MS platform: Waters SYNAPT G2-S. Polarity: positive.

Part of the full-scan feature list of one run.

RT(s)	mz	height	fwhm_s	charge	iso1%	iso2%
151	133.065	3.3e3	17	-	-	-
151	255.121	3.1e3	24	-	-	-
151	191.144	2.1e3	25	-	-	-
151	259.099	1.9e3	49	-	-	-
151	163.112	1.9e3	49	-	-	-
151	351.142	1.8e3	32	-	-	-
151	249.146	1.5e3	62	-	-	-
156	299.146	2.8e3	17	-	-	-
156	415.155	2.4e3	41	-	-	-
156	141.069	1.5e3	45	-	-	-
156	471.183	1.4e3	20	-	-	-
156	251.163	1.2e3	42	-	-	-
156	453.172	1.2e3	57	-	-	-
156	263.127	1.1e3	70	-	-	-
156	149.134	1.0e3	33	-	-	-
156	139.112	9.3e2	49	-	-	-
156	181.122	8.3e2	37	-	-	-
160	199.148	2.3e3	45	-	-	-
160	109.102	1.9e3	41	-	-	-
160	195.101	1.6e3	29	-	-	-
165	371.131	2.8e3	49	-	-	-
168	384.134	3.4e3	66	-	-	-
168	189.127	2.5e3	29	-	-	-
168	159.117	2.3e3	83	-	-	-
168	131.086	2.2e3	108	-	-	-
168	225.148	1.9e3	53	-	-	-
168	161.133	1.9e3	73	-	-	-
168	175.112	1.8e3	94	-	-	-
168	201.164	1.8e3	46	-	-	-
168	237.148	1.1e3	32	-	-	-
172	470.203	2.6e3	37	-	-	-
172	445.167	1.7e3	66	-	-	-
172	346.132	1.5e3	25	-	-	-
172	169.100	5.7e2	29	-	-	-
177	421.146	3.5e3	24	-	-	-
177	297.131	3.4e3	32	-	-	-
177	169.087	1.7e3	32	-	-	-
177	443.129	9.6e2	32	-	-	-
180	194.118	1.7e3	17	-	-	-
180	273.112	8.9e2	25	-	-	-
185	135.081	3.4e3	17	-	-	-
185	323.146	2.5e3	28	-	-	-
185	209.080	2.1e3	25	-	-	-
185	339.177	1.9e3	24	-	-	-
185	237.110	1.5e3	70	-	-	-
185	385.184	1.1e3	29	-	-	-
185	451.157	1.0e3	69	-	-	-
185	245.079	8.3e2	37	-	-	-
188	311.183	3.0e3	20	-	-	-
188	417.172	2.7e3	28	-	-	-
188	253.141	2.2e3	32	-	-	-
188	485.138	1.9e3	28	-	-	-
188	211.132	1.8e3	49	-	-	-
188	217.122	1.5e3	91	-	-	-
188	285.116	1.4e3	24	-	-	-
188	219.174	9.1e2	69	-	-	-
188	389.122	9.0e2	32	-	-	-
188	401.177	5.5e2	20	-	-	-
193	298.166	3.1e3	28	-	-	-
193	265.143	3.1e3	15	-	-	-
193	134.060	2.5e3	24	-	-	-
193	173.096	2.3e3	24	-	-	-
193	411.164	2.1e3	15	-	-	-
193	356.205	5.7e2	49	-	-	-
193	155.086	5.6e2	40	-	-	-
197	313.114	2.3e3	12	-	-	-
197	151.039	1.8e3	40	-	-	-
197	243.120	1.7e3	20	-	-	-
197	348.146	1.3e3	25	-	-	-
200	187.112	3.5e3	12	-	-	-
200	279.120	2.8e3	28	-	-	-
200	374.253	2.3e3	28	-	-	-
200	173.133	2.3e3	78	-	-	-
200	146.060	2.2e3	15	-	-	-
200	219.138	2.0e3	69	-	-	-
200	465.169	1.6e3	24	-	-	-
200	132.081	1.5e3	28	-	-	-
200	295.094	1.3e3	25	-	-	-
200	273.167	1.3e3	20	-	-	-
200	185.132	6.2e2	32	-	-	-
200	443.190	5.8e2	32	-	-	-
200	171.081	5.4e2	32	-	-	-
205	231.100	3.3e3	17	-	-	-
205	237.185	2.7e3	45	-	-	-
205	165.054	2.5e3	32	-	-	-
205	203.107	2.2e3	17	-	-	-
205	289.107	1.9e3	32	-	-	-
205	297.167	1.7e3	37	-	-	-
205	229.141	1.4e3	28	-	-	-
205	293.172	1.3e3	45	-	-	-
205	135.044	7.9e2	17	-	-	-
205	261.147	7.4e2	48	-	-	-
205	219.101	7.3e2	82	-	-	-
209	166.085	3.4e3	53	-	-	-
209	136.931	1.1e3	170	-	-	-
209	267.158	7.7e2	32	-	-	-
213	455.223	3.6e3	25	-	-	-
213	269.136	3.4e3	17	-	-	-
213	450.177	2.2e3	44	-	-	-
213	140.069	1.7e3	173	-	-	-
